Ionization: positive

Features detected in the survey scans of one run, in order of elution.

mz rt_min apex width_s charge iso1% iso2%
445.316 16.24 2.2e1 6 - - -
646.622 16.24 5.2e1 4 - - -
593.571 16.24 5.1e1 8 - - -
548.512 16.24 4.2e1 6 - - -
496.486 16.24 3.2e1 3 - - -
615.546 16.24 3.0e1 5 - - -
606.598 16.25 6.9e1 6 - - -
604.571 16.25 6.5e1 34 - - -
636.630 16.25 5.7e1 3 - - -
630.597 16.25 5.1e1 9 - - -
650.658 16.25 3.8e1 4 - - -
628.570 16.25 3.3e1 4 - - -
575.515 16.25 2.8e1 4 - - -
698.653 16.25 2.5e1 4 - - -
643.598 16.25 2.4e1 6 - - -
556.577 16.25 2.3e1 6 - - -
684.623 16.25 2.3e1 4 - - -
693.701 16.25 2.2e1 6 - - -
103.960 16.25 2.2e1 5 - - -
640.666 16.25 2.1e1 4 - - -
506.468 16.25 2.0e1 4 - - -
415.296 16.25 1.6e1 4 - - -
608.600 16.26 6.9e1 4 - - -
538.527 16.26 5.8e1 12 - - -
602.560 16.26 4.7e1 9 - - -
182.189 16.26 3.5e1 4 - - -
546.492 16.26 3.0e1 5 - - -
669.592 16.26 2.4e1 3 - - -
562.533 16.27 5.7e1 4 - - -
524.507 16.27 5.1e1 11 - - -
540.533 16.27 4.4e1 6 - - -
510.496 16.27 3.9e1 5 - - -
685.438 16.27 1.6e1 4 - - -
592.572 16.28 7.5e1 39 - - -
567.567 16.28 3.6e1 4 - - -
410.349 16.28 1.7e1 6 - - -
507.448 16.28 1.7e1 3 - - -
594.588 16.29 8.1e1 24 1 51 -
664.666 16.29 5.0e1 13 - - -
662.639 16.29 4.8e1 4 - - -
588.544 16.29 4.2e1 13 - - -
609.597 16.29 3.8e1 6 - - -
670.626 16.29 3.3e1 3 - - -
630.199 16.29 2.9e1 3 - - -
520.488 16.29 2.6e1 5 - - -
527.527 16.29 1.6e1 4 - - -
622.621 16.30 6.2e1 13 - - -
564.540 16.30 6.1e1 22 - - -
590.562 16.30 5.9e1 20 - - -
629.189 16.30 3.1e1 3 - - -
561.506 16.30 2.9e1 10 - - -
570.463 16.30 2.5e1 3 - - -
514.552 16.30 1.5e1 6 - - -
223.986 16.30 1.5e1 5 - - -
550.529 16.30 5.9e1 4 - - -
642.214 16.30 5.2e1 3 - - -
674.645 16.30 4.1e1 6 - - -
589.544 16.30 3.7e1 3 - - -
706.718 16.30 3.2e1 4 - - -
649.627 16.30 3.2e1 4 2 63 -
596.594 16.31 6.3e1 3 - - -
554.560 16.31 6.3e1 5 - - -
610.617 16.31 5.5e1 13 - - -
638.648 16.31 4.4e1 13 - - -
621.608 16.31 4.2e1 3 - - -
103.956 16.31 3.1e1 24 - - -
700.648 16.31 3.0e1 3 - - -
518.337 16.31 2.5e1 3 - - -
485.378 16.31 2.2e1 4 - - -
552.543 16.32 6.3e1 16 - - -
702.683 16.32 3.0e1 6 - - -
508.470 16.32 2.9e1 4 - - -
357.265 16.32 2.9e1 3 - - -
621.430 16.32 1.8e1 6 - - -
660.620 16.33 5.2e1 5 - - -
664.652 16.33 4.4e1 5 - - -
676.666 16.33 4.4e1 13 - - -
574.518 16.33 4.3e1 4 - - -
429.318 16.33 2.3e1 3 - - -
747.569 16.33 1.7e1 3 - - -
544.468 16.33 1.7e1 10 - - -
136.018 16.33 1.5e1 8 - - -
540.545 16.34 5.3e1 20 - - -
549.506 16.34 3.0e1 4 - - -
612.628 16.34 2.6e1 7 - - -
144.983 16.35 8.2e1 57 - - -
568.571 16.35 6.1e1 5 - - -
650.656 16.35 4.9e1 4 - - -
635.627 16.35 4.4e1 4 - - -
631.596 16.35 3.6e1 7 - - -
182.965 16.35 2.4e1 6 - - -
518.465 16.35 2.2e1 6 - - -
733.524 16.35 2.1e1 6 - - -
545.468 16.35 1.8e1 5 - - -
568.563 16.35 7.2e1 3 - - -
634.615 16.35 6.8e1 4 - - -
562.524 16.35 4.4e1 3 - - -
524.516 16.35 4.2e1 5 - - -
577.541 16.35 3.8e1 8 - - -
522.505 16.35 3.4e1 5 - - -
319.295 16.35 3.1e1 3 - - -
136.024 16.35 1.7e1 25 - - -
564.548 16.36 7.2e1 8 - - -
182.190 16.36 4.4e1 4 - - -
678.677 16.36 4.1e1 17 - - -
581.571 16.36 3.8e1 4 - - -
143.963 16.36 3.1e1 7 - - -
385.287 16.36 2.5e1 6 - - -
632.608 16.37 5.1e1 5 - - -
401.284 16.37 3.9e1 14 - - -
637.631 16.37 3.6e1 9 - - -
686.640 16.37 3.4e1 4 - - -
597.618 16.37 2.7e1 6 - - -
489.339 16.37 2.1e1 3 - - -
927.221 16.37 1.6e1 7 - - -
554.566 16.38 4.7e1 13 - - -
595.570 16.38 4.6e1 3 - - -
652.653 16.38 4.4e1 4 - - -
619.577 16.38 3.8e1 7 - - -
635.615 16.38 3.8e1 4 - - -
609.615 16.38 3.4e1 4 - - -
583.582 16.38 3.1e1 8 - - -
682.636 16.38 2.6e1 4 - - -
684.621 16.38 2.4e1 6 - - -
112.087 16.38 2.3e1 9 - - -
124.087 16.38 1.5e1 11 - - -
582.586 16.39 6.1e1 16 1 48 -
554.554 16.39 5.5e1 7 - - -
611.611 16.39 3.4e1 6 - - -
576.540 16.40 4.9e1 7 - - -
526.535 16.40 3.2e1 6 - - -
497.481 16.40 2.1e1 8 - - -
881.614 16.41 4.6e1 4 1 42 -
551.530 16.41 3.8e1 4 - - -
635.605 16.41 3.4e1 3 - - -
556.463 16.41 1.7e1 4 - - -
521.484 16.41 1.6e1 4 - - -
593.574 16.41 5.1e1 5 - - -
588.541 16.41 4.3e1 7 - - -
603.542 16.41 3.9e1 8 - - -
184.987 16.41 3.7e1 14 - - -
641.575 16.41 3.1e1 6 - - -
534.484 16.41 3.0e1 8 - - -
659.601 16.41 3.0e1 3 - - -
665.652 16.41 2.7e1 9 - - -
542.562 16.41 2.5e1 7 - - -
538.520 16.42 5.6e1 7 - - -
568.578 16.42 5.3e1 3 - - -
881.596 16.42 4.8e1 5 - - -
567.566 16.42 4.2e1 4 - - -
595.581 16.42 4.2e1 4 - - -
357.260 16.42 3.6e1 8 - - -
399.309 16.42 3.0e1 4 - - -
546.498 16.42 2.8e1 6 - - -
391.282 16.42 2.2e1 3 - - -
243.886 16.42 2.1e1 9 - - -
140.999 16.42 2.0e1 5 - - -
623.628 16.43 3.4e1 4 - - -
385.300 16.43 2.7e1 3 - - -
441.342 16.43 2.3e1 5 1 43 -
533.370 16.43 2.2e1 4 - - -
506.459 16.43 2.2e1 4 - - -
699.631 16.43 2.0e1 7 - - -
683.622 16.43 1.7e1 5 - - -
837.576 16.44 5.1e1 3 - - -
630.581 16.44 4.8e1 5 - - -
602.560 16.44 4.5e1 8 - - -
591.559 16.44 4.0e1 18 - - -
572.494 16.44 3.0e1 8 - - -
561.521 16.44 2.9e1 4 - - -
832.636 16.44 2.6e1 5 - - -
690.695 16.44 2.4e1 4 - - -
508.477 16.44 2.4e1 4 - - -
636.638 16.45 5.9e1 12 - - -
663.470 16.45 3.9e1 10 - - -
609.602 16.45 3.9e1 5 - - -
645.603 16.45 3.0e1 4 - - -
532.471 16.45 2.2e1 4 - - -
701.653 16.45 2.0e1 3 - - -
565.541 16.46 3.5e1 8 - - -
692.702 16.46 3.0e1 5 - - -
510.498 16.46 2.5e1 3 - - -
585.507 16.46 2.5e1 4 - - -
689.663 16.46 2.3e1 7 - - -
668.617 16.46 2.1e1 3 - - -
284.297 16.46 2.0e1 4 - - -
606.588 16.46 7.4e1 3 - - -
580.569 16.46 7.1e1 7 - - -
578.557 16.46 6.5e1 11 - - -
637.637 16.46 3.9e1 4 - - -
708.698 16.46 2.2e1 6 - - -
146.981 16.47 4.1e1 28 - - -
793.571 16.47 3.7e1 4 - - -
587.518 16.47 3.6e1 3 - - -
788.596 16.47 3.1e1 2 - - -
112.087 16.47 2.1e1 3 - - -
489.322 16.47 1.9e1 4 - - -
550.524 16.48 5.2e1 8 - - -
638.635 16.48 4.9e1 7 - - -
674.646 16.48 3.9e1 4 - - -
678.670 16.48 3.8e1 3 - - -
712.594 16.48 2.0e1 4 - - -
639.548 16.48 1.9e1 3 - - -
620.598 16.49 6.2e1 8 1 62 -
406.329 16.49 5.3e1 11 - - -
619.587 16.49 4.4e1 9 - - -
686.649 16.49 2.6e1 4 - - -
100.510 16.49 2.6e1 7 - - -
541.540 16.49 2.2e1 9 - - -
440.342 16.49 1.5e1 5 - - -
538.530 16.50 5.6e1 14 - - -
646.610 16.50 5.2e1 7 - - -
605.570 16.50 4.9e1 4 - - -
660.636 16.50 4.5e1 13 - - -
744.581 16.50 3.4e1 3 - - -
589.547 16.50 3.1e1 5 - - -
217.109 16.50 2.6e1 4 - - -
143.958 16.50 2.2e1 3 - - -
523.495 16.50 2.0e1 7 - - -
598.603 16.50 1.9e1 5 - - -
576.533 16.51 5.3e1 3 - - -
546.480 16.51 2.8e1 4 - - -
728.597 16.51 1.8e1 6 - - -
745.594 16.51 1.6e1 5 - - -
658.612 16.52 4.3e1 7 - - -
672.625 16.52 3.8e1 2 - - -
617.572 16.52 3.8e1 10 - - -
551.524 16.52 3.7e1 6 - - -
575.525 16.52 3.2e1 6 - - -
670.633 16.52 2.8e1 5 - - -
661.547 16.52 1.9e1 3 - - -
562.519 16.52 4.8e1 8 - - -
182.193 16.52 4.4e1 7 - - -
813.507 16.52 4.3e1 6 1 47 -
615.551 16.52 2.8e1 5 - - -
526.532 16.52 2.8e1 3 - - -
507.453 16.52 1.6e1 4 - - -
338.343 16.53 6.4e1 15 - - -
595.585 16.53 4.2e1 7 - - -
635.622 16.53 3.6e1 6 - - -
629.568 16.53 3.1e1 7 - - -
112.091 16.53 2.7e1 10 - - -
651.654 16.53 2.6e1 6 - - -
484.395 16.53 1.8e1 3 - - -
612.633 16.54 2.4e1 6 - - -
576.543 16.55 6.0e1 7 - - -
705.507 16.55 4.4e1 6 - - -
700.552 16.55 3.5e1 4 - - -
688.655 16.55 3.3e1 3 - - -
509.484 16.55 3.0e1 4 - - -
679.680 16.55 3.0e1 7 - - -
578.552 16.56 6.6e1 6 - - -
550.522 16.56 5.9e1 6 - - -
552.536 16.56 5.1e1 6 - - -
646.620 16.56 4.7e1 6 - - -
692.694 16.56 3.3e1 5 - - -
611.649 16.56 2.2e1 4 - - -
608.606 16.57 7.9e1 16 - - -
615.531 16.57 3.4e1 2 - - -
522.486 16.57 3.3e1 5 - - -
313.236 16.57 2.4e1 5 - - -
415.302 16.57 2.4e1 6 - - -
533.472 16.57 2.3e1 5 - - -
577.373 16.57 2.1e1 7 - - -
489.332 16.57 1.9e1 6 - - -
656.562 16.57 4.6e1 4 - - -
663.644 16.57 3.0e1 5 - - -
443.325 16.57 2.2e1 5 - - -
341.266 16.57 2.1e1 5 - - -
468.382 16.57 1.7e1 5 - - -
149.021 16.57 1.6e1 2 - - -
620.613 16.58 6.3e1 4 - - -
632.603 16.58 6.2e1 13 - - -
650.641 16.58 5.4e1 9 - - -
424.355 16.58 2.3e1 5 - - -
571.459 16.58 2.2e1 5 - - -
661.478 16.59 3.0e1 3 - - -
607.583 16.60 5.2e1 15 - - -
593.579 16.60 4.7e1 4 - - -
406.331 16.60 4.2e1 5 - - -
586.525 16.60 3.2e1 6 - - -
590.556 16.61 6.1e1 22 - - -
678.678 16.61 4.7e1 7 - - -
609.600 16.61 3.6e1 7 - - -
686.640 16.61 3.5e1 4 - - -
764.531 16.61 2.4e1 9 - - -
729.598 16.61 1.8e1 5 - - -
701.661 16.61 1.7e1 8 - - -
588.540 16.62 4.4e1 5 - - -
660.623 16.62 4.2e1 5 - - -
385.305 16.62 2.7e1 6 - - -
554.559 16.63 4.3e1 3 - - -
182.188 16.63 4.0e1 6 - - -
601.537 16.63 3.3e1 5 - - -
399.306 16.63 2.9e1 4 - - -
520.473 16.63 2.8e1 6 - - -
355.280 16.63 2.2e1 4 - - -
103.959 16.63 2.1e1 5 - - -
380.330 16.63 1.7e1 4 - - -
608.595 16.63 5.8e1 4 - - -
637.633 16.63 4.0e1 4 - - -
534.492 16.63 3.3e1 8 - - -
551.524 16.63 2.9e1 5 - - -
584.609 16.63 2.0e1 9 - - -
139.992 16.63 1.7e1 7 - - -
170.096 16.63 1.6e1 9 - - -
558.474 16.63 1.6e1 4 - - -
507.463 16.63 1.5e1 4 - - -
592.571 16.64 6.9e1 7 - - -
591.559 16.64 3.7e1 5 - - -
560.511 16.64 3.5e1 4 - - -
619.578 16.65 4.6e1 4 - - -
610.615 16.65 4.6e1 6 - - -
443.331 16.65 3.1e1 9 - - -
575.406 16.65 2.1e1 4 - - -
630.572 16.66 5.1e1 5 - - -
662.646 16.66 4.8e1 4 - - -
617.571 16.66 3.7e1 4 - - -
674.634 16.66 3.5e1 4 - - -
217.101 16.66 2.5e1 4 - - -
559.477 16.66 2.5e1 4 - - -
525.519 16.66 2.4e1 5 - - -
487.369 16.66 2.2e1 7 - - -
514.536 16.66 1.6e1 5 - - -
606.591 16.67 6.2e1 5 - - -
633.596 16.67 4.7e1 9 - - -
593.571 16.67 4.5e1 6 - - -
644.607 16.67 3.3e1 4 - - -
643.582 16.67 2.9e1 3 - - -
690.675 16.68 3.3e1 6 - - -
487.357 16.68 3.0e1 5 - - -
273.168 16.68 2.4e1 4 - - -
730.671 16.68 2.2e1 5 - - -
610.623 16.68 4.9e1 8 - - -
635.612 16.68 3.8e1 7 - - -
313.240 16.68 2.8e1 6 - - -
397.325 16.68 1.9e1 4 - - -
492.444 16.68 1.8e1 5 - - -
636.627 16.69 6.3e1 6 - - -
588.547 16.69 4.7e1 9 - - -
570.575 16.69 4.2e1 7 - - -
546.511 16.69 2.4e1 4 - - -
523.491 16.69 2.3e1 4 - - -
436.344 16.70 7.7e1 4 - - -
672.633 16.70 3.4e1 11 - - -
546.501 16.70 2.9e1 4 - - -
692.685 16.70 2.9e1 6 - - -
415.280 16.71 6.7e1 5 - - -
167.033 16.71 5.6e1 4 - - -
579.562 16.71 4.3e1 5 - - -
676.670 16.72 4.6e1 6 - - -
688.662 16.72 3.2e1 3 - - -
371.313 16.73 7.7e1 5 - - -
604.577 16.73 5.6e1 6 - - -
650.634 16.73 4.9e1 7 - - -
647.606 16.73 3.4e1 6 - - -
401.290 16.73 3.2e1 5 - - -
512.513 16.73 2.4e1 4 - - -
355.276 16.73 2.0e1 4 - - -
608.604 16.73 7.2e1 10 - - -
622.622 16.73 6.9e1 13 - - -
606.584 16.73 6.8e1 7 - - -
604.567 16.73 6.7e1 9 - - -
338.345 16.73 5.0e1 5 - - -
535.492 16.73 2.7e1 9 - - -
638.210 16.73 2.0e1 6 - - -
684.613 16.73 1.9e1 8 - - -
626.189 16.74 2.9e1 6 - - -
673.614 16.75 2.7e1 4 - - -
508.475 16.75 2.7e1 9 - - -
626.204 16.75 2.5e1 8 - - -
705.686 16.75 1.9e1 3 - - -
634.613 16.76 6.2e1 12 - - -
582.586 16.76 5.6e1 3 - - -
624.195 16.76 5.2e1 5 - - -
662.661 16.76 3.5e1 4 - - -
692.672 16.76 3.1e1 5 - - -
279.165 16.76 2.4e1 7 - - -
536.510 16.77 4.3e1 17 - - -
538.526 16.77 4.1e1 4 - - -
401.285 16.77 3.9e1 5 - - -
548.514 16.77 3.5e1 9 - - -
539.524 16.77 3.4e1 6 - - -
682.607 16.77 2.4e1 5 - - -
751.509 16.77 1.9e1 5 - - -
606.592 16.78 7.1e1 5 - - -
676.658 16.78 5.1e1 5 - - -
581.576 16.78 4.9e1 6 - - -
510.501 16.78 3.4e1 4 - - -
496.476 16.78 2.8e1 13 - - -
561.502 16.78 2.7e1 14 - - -
642.596 16.78 2.6e1 3 - - -
336.322 16.78 2.0e1 4 - - -
357.264 16.79 4.7e1 7 - - -
664.658 16.79 4.7e1 4 - - -
525.511 16.79 2.9e1 13 - - -
103.957 16.79 2.5e1 18 - - -
632.607 16.79 5.2e1 4 - - -
182.190 16.79 4.7e1 15 - - -
603.556 16.79 4.5e1 8 - - -
